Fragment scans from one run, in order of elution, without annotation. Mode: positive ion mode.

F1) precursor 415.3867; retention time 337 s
#,Ion m/z,relative abundance (%)
1,397.367,100
2,323.331,20
3,364.761,10
4,341.349,7
5,57.072,5
6,71.089,5
7,95.091,4
8,97.101,4
9,109.102,3
10,83.086,3
11,85.102,3
12,305.321,3
13,355.749,2
14,341.365,2

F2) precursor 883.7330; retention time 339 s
#,Ion m/z,relative abundance (%)
1,469.364,100
2,689.557,96
3,437.358,26
4,883.727,24
5,184.074,22
6,687.315,1
7,467.879,1

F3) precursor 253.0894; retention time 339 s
#,Ion m/z,relative abundance (%)
1,195.037,100
2,116.968,71
3,59.063,49
4,253.090,11
5,134.979,6
6,88.937,3
7,152.990,2
8,114.953,2

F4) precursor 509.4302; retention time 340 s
#,Ion m/z,relative abundance (%)
1,509.423,100
2,474.369,47
3,59.064,32
4,451.414,11
5,492.297,7
6,207.105,5
7,116.967,4
8,448.985,4

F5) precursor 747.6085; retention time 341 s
#,Ion m/z,relative abundance (%)
1,747.598,100
2,689.556,72
3,184.074,54
4,729.587,3
5,124.999,2
6,687.333,1
7,546.541,1
8,465.327,1
9,491.350,1
10,671.544,1

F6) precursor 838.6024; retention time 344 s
#,Ion m/z,relative abundance (%)
1,780.550,100
2,838.608,23
3,184.073,14
4,753.525,11
5,578.522,7
6,694.443,3
7,570.449,2
8,776.519,1

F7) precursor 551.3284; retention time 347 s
#,Ion m/z,relative abundance (%)
1,439.202,100
2,551.324,86
3,495.263,60
4,383.141,29
5,327.080,20
6,379.409,6
7,469.316,5
8,439.273,5
9,195.039,2
10,533.420,2
11,57.073,1

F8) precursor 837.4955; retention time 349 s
#,Ion m/z,relative abundance (%)
1,837.494,100
2,752.513,71
3,652.538,32
4,693.436,13
5,569.463,7
6,577.512,6
7,793.515,4
8,569.438,4
9,693.478,3
10,651.526,3
11,643.291,2
12,778.553,2
13,779.508,2
14,777.497,2

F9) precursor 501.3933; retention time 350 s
#,Ion m/z,relative abundance (%)
1,483.386,100
2,341.304,45
3,117.036,23
4,409.356,15
5,427.358,8
6,267.263,5
7,217.124,3
8,199.117,3
9,397.023,3
10,272.968,2
11,135.046,2
12,115.018,2
13,396.988,2
14,199.111,1

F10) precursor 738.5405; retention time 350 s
#,Ion m/z,relative abundance (%)
1,738.546,100
2,597.489,16
3,679.491,13
4,555.490,9
5,184.073,8
6,679.451,2
7,146.981,1
8,184.089,1

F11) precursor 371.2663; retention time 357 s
#,Ion m/z,relative abundance (%)
1,371.265,100
2,362.260,40
3,162.945,28
4,264.269,17
5,195.038,7
6,222.019,6
7,180.958,6
8,184.075,5
9,118.919,5
10,236.243,4
11,136.930,3
12,67.055,2
13,252.151,2
14,240.027,2

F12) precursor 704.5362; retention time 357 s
#,Ion m/z,relative abundance (%)
1,184.073,100
2,185.076,42
3,686.567,10
4,125.000,7
5,702.314,6
6,86.098,3

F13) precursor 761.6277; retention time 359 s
#,Ion m/z,relative abundance (%)
1,703.573,100
2,184.074,28
3,761.625,13
4,685.565,1

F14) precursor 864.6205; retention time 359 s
#,Ion m/z,relative abundance (%)
1,806.568,100
2,864.622,16
3,184.073,10
4,846.620,2

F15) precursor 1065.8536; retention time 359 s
#,Ion m/z,relative abundance (%)
1,703.575,100
2,725.555,68
3,1065.849,28
4,184.073,15
5,666.483,12
6,542.489,7
7,685.546,2
8,849.533,2
9,726.576,2
10,806.597,1
11,704.561,1
12,806.560,1

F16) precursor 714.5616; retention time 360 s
#,Ion m/z,relative abundance (%)
1,703.573,100
2,184.074,40
3,666.483,39
4,542.487,25
5,573.488,23
6,520.506,3
7,704.577,2
8,502.497,2

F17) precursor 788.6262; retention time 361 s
#,Ion m/z,relative abundance (%)
1,788.622,100
2,184.073,24
3,730.536,15
4,647.498,12
5,603.532,10
6,361.274,1
7,770.611,1
8,786.089,1
9,124.999,1

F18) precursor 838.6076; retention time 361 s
#,Ion m/z,relative abundance (%)
1,780.550,100
2,838.600,17
3,184.073,12
4,653.545,2

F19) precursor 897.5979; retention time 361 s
#,Ion m/z,relative abundance (%)
1,703.572,100
2,184.073,19
3,897.596,18
4,685.565,1

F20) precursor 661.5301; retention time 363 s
#,Ion m/z,relative abundance (%)
1,520.507,100
2,661.524,77
3,502.495,38
4,643.515,14
5,264.269,11
6,280.263,5
7,600.472,4
8,236.237,1

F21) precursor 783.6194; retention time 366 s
#,Ion m/z,relative abundance (%)
1,184.073,100
2,185.077,33
3,781.052,12
4,125.000,5
5,86.098,2
6,521.340,2

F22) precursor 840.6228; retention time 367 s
#,Ion m/z,relative abundance (%)
1,782.565,100
2,840.618,15
3,184.074,13

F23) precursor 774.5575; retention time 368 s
#,Ion m/z,relative abundance (%)
1,774.549,100
2,184.074,28
3,716.536,9
4,766.507,6
5,766.548,5
6,716.567,5
7,707.462,5
8,634.431,3
9,745.548,3
10,744.535,3
11,478.321,2
12,767.537,2
13,86.100,1
14,715.488,1

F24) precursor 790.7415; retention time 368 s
#,Ion m/z,relative abundance (%)
1,369.351,100
2,404.389,34
3,184.074,7
4,649.522,5
5,782.565,5
6,732.549,4
7,607.471,3
8,386.381,2
9,781.551,2
10,783.575,2
11,731.457,2
12,780.547,2
13,756.543,1
14,790.731,1

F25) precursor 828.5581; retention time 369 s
#,Ion m/z,relative abundance (%)
1,828.550,100
2,645.483,14
3,769.474,13
4,770.565,2
5,184.074,1
6,623.501,1
7,825.899,1
8,621.494,1

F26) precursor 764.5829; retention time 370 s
#,Ion m/z,relative abundance (%)
1,706.536,100
2,623.500,99
3,184.073,28
4,337.276,5
5,579.535,4
6,339.291,3

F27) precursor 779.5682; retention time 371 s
#,Ion m/z,relative abundance (%)
1,720.463,100
2,596.472,80
3,184.073,23
4,574.486,13
5,595.468,9
6,719.459,8
7,146.982,8
8,595.490,4

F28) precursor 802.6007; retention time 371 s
#,Ion m/z,relative abundance (%)
1,744.552,100
2,619.467,19
3,743.458,19
4,184.074,15
5,597.483,1

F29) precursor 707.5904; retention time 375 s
#,Ion m/z,relative abundance (%)
1,707.585,100
2,184.074,42
3,185.077,11
4,186.079,3
5,125.001,1
6,705.275,1
7,86.100,1

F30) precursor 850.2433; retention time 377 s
#,Ion m/z,relative abundance (%)
1,850.250,100
2,355.070,54
3,806.567,42
4,371.100,40
5,184.075,25
6,445.118,23
7,429.090,15
8,341.025,13
9,806.591,13
10,281.051,12
11,815.207,8
12,792.559,7
13,297.086,6
14,503.110,6

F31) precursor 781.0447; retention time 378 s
#,Ion m/z,relative abundance (%)
1,184.073,100
2,781.055,26
3,754.533,19
4,732.548,15
5,733.552,11
6,721.473,9
7,760.583,7
8,597.478,6
9,125.001,6
10,755.517,5
11,770.475,4
12,185.077,4
13,734.542,4
14,769.489,4

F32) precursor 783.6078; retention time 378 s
#,Ion m/z,relative abundance (%)
1,184.073,100
2,185.076,42
3,781.055,14
4,125.000,8
5,86.098,4
6,497.341,3
7,496.339,2
8,600.507,1
9,527.332,1

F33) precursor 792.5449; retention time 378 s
#,Ion m/z,relative abundance (%)
1,783.567,100
2,784.567,63
3,184.073,42
4,782.562,34
5,734.554,31
6,785.569,18
7,185.076,8
8,759.567,6
9,733.556,6
10,758.560,6
11,651.521,5
12,623.494,5
13,609.490,4
14,760.579,3

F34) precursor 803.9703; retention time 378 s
#,Ion m/z,relative abundance (%)
1,782.563,100
2,783.567,78
3,184.073,54
4,784.571,20
5,745.471,7
6,621.480,6
7,185.077,4
8,758.567,2
9,745.546,2
10,125.000,1

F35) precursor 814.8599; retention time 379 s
#,Ion m/z,relative abundance (%)
1,806.563,100
2,629.544,94
3,756.549,70
4,184.073,38
5,673.516,23
6,502.316,11
7,807.561,7
8,185.077,7
9,754.520,6
10,807.588,6
11,627.519,5
12,341.304,5
13,478.344,4
14,628.527,3

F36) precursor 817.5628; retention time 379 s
#,Ion m/z,relative abundance (%)
1,759.569,100
2,184.073,15
3,758.566,8
4,185.076,2
5,806.560,2
6,809.589,2
7,784.563,1
8,783.574,1

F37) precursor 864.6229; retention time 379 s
#,Ion m/z,relative abundance (%)
1,806.566,100
2,864.617,16
3,184.073,11

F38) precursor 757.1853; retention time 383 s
#,Ion m/z,relative abundance (%)
1,184.073,100
2,185.078,16
3,754.519,7
4,732.555,6
5,721.472,5
6,86.098,3
7,124.997,2
8,184.103,2

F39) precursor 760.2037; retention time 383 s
#,Ion m/z,relative abundance (%)
1,184.073,100
2,185.076,33
3,186.077,8
4,125.000,6
5,758.130,3
6,86.098,3
7,757.132,2
8,497.341,1

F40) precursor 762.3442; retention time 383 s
#,Ion m/z,relative abundance (%)
1,184.073,100
2,185.076,48
3,186.077,45
4,187.080,10
5,125.001,4
6,760.570,4
7,759.554,3

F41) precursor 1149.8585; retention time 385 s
#,Ion m/z,relative abundance (%)
1,758.564,100
2,759.567,56
3,782.566,51
4,783.566,24
5,184.073,10
6,781.549,9
7,780.545,7
8,760.573,6
9,722.485,1

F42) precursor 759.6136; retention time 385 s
#,Ion m/z,relative abundance (%)
1,184.073,100
2,185.076,41
3,757.135,23
4,125.000,11
5,184.963,6
6,497.342,5
7,184.851,5
8,86.098,5
9,496.337,4
10,576.504,3
11,184.867,3
12,503.332,2
13,166.063,2
14,479.329,2

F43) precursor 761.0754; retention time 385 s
#,Ion m/z,relative abundance (%)
1,184.073,100
2,185.076,34
3,186.078,16
4,125.000,4
5,758.126,3
6,86.098,2
7,759.570,1

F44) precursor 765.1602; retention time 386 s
#,Ion m/z,relative abundance (%)
1,624.504,100
2,623.502,46
3,580.534,27
4,579.537,16
5,184.073,7
6,758.559,3
7,185.076,2
8,313.268,2
9,761.569,2
10,622.488,2
11,385.275,1
12,754.588,1
13,759.569,1
14,186.076,1

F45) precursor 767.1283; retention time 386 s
#,Ion m/z,relative abundance (%)
1,758.565,100
2,184.073,19
3,759.570,12

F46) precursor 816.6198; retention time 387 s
#,Ion m/z,relative abundance (%)
1,758.565,100
2,816.617,14
3,184.073,14

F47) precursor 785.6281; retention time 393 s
#,Ion m/z,relative abundance (%)
1,184.073,100
2,185.076,41
3,783.067,17
4,125.001,8
5,86.098,4
6,523.358,3
7,184.963,2
8,602.520,2
9,522.354,2

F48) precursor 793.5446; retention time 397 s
#,Ion m/z,relative abundance (%)
1,784.584,100
2,785.587,83
3,184.074,27
4,786.590,3
5,652.538,3
6,185.077,3

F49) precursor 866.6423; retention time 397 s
#,Ion m/z,relative abundance (%)
1,808.583,100
2,866.633,16
3,184.073,11

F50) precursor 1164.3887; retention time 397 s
#,Ion m/z,relative abundance (%)
1,784.582,100
2,785.587,87
3,758.567,52
4,759.571,49
5,786.589,25
6,184.073,13
7,760.574,12
8,185.079,1

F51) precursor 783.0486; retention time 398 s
#,Ion m/z,relative abundance (%)
1,184.074,100
2,780.546,8
3,758.568,8
4,759.568,6
5,185.076,4
6,125.000,3
7,623.509,2
8,747.491,2
9,86.098,1
10,624.505,1

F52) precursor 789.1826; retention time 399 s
#,Ion m/z,relative abundance (%)
1,184.074,100
2,731.608,68
3,186.077,34
4,185.076,32
5,785.583,25
6,786.586,19
7,758.559,16
8,784.580,16
9,759.550,15
10,772.604,12
11,775.598,12
12,759.577,8
13,787.593,8
14,773.570,8

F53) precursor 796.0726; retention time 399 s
#,Ion m/z,relative abundance (%)
1,784.585,100
2,785.586,87
3,184.073,74
4,796.075,18
5,747.491,14
6,623.501,14
7,624.500,11
8,748.496,8
9,766.583,7
10,601.514,5
11,786.586,4
12,528.340,4
13,185.080,3
14,787.582,3

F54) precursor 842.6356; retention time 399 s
#,Ion m/z,relative abundance (%)
1,784.581,100
2,842.635,14
3,184.074,12

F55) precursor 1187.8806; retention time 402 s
#,Ion m/z,relative abundance (%)
1,784.583,100
2,806.567,50
3,785.588,42
4,807.566,29
5,772.585,23
6,808.581,16
7,758.568,12
8,773.586,12
9,184.074,10
10,810.601,6
11,759.570,6
12,809.585,6
13,786.596,5
14,782.564,4

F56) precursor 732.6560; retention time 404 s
#,Ion m/z,relative abundance (%)
1,184.073,100
2,185.076,31
3,714.594,8
4,730.256,4
5,125.000,4
6,86.097,2

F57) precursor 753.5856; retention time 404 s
#,Ion m/z,relative abundance (%)
1,753.584,100
2,694.511,26
3,570.518,16
4,612.529,3
5,184.074,2
6,731.604,2

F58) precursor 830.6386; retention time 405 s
#,Ion m/z,relative abundance (%)
1,772.582,100
2,184.073,13
3,771.489,6
4,647.497,5

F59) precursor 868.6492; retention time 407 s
#,Ion m/z,relative abundance (%)
1,810.598,100
2,868.648,17
3,184.073,10

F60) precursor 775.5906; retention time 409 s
#,Ion m/z,relative abundance (%)
1,184.073,100
2,760.579,81
3,386.276,70
4,761.585,58
5,772.578,56
6,385.273,52
7,773.588,48
8,634.526,37
9,391.280,27
10,768.586,26
11,390.275,26
12,185.076,21
13,186.079,12
14,633.510,9

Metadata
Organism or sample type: Homo sapiens
Study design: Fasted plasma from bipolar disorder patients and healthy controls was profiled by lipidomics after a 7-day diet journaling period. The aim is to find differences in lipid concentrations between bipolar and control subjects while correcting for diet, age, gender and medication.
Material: fasted plasma
Method: positive mode QTOF
Clinical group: bipolar disorder (type I)
Study: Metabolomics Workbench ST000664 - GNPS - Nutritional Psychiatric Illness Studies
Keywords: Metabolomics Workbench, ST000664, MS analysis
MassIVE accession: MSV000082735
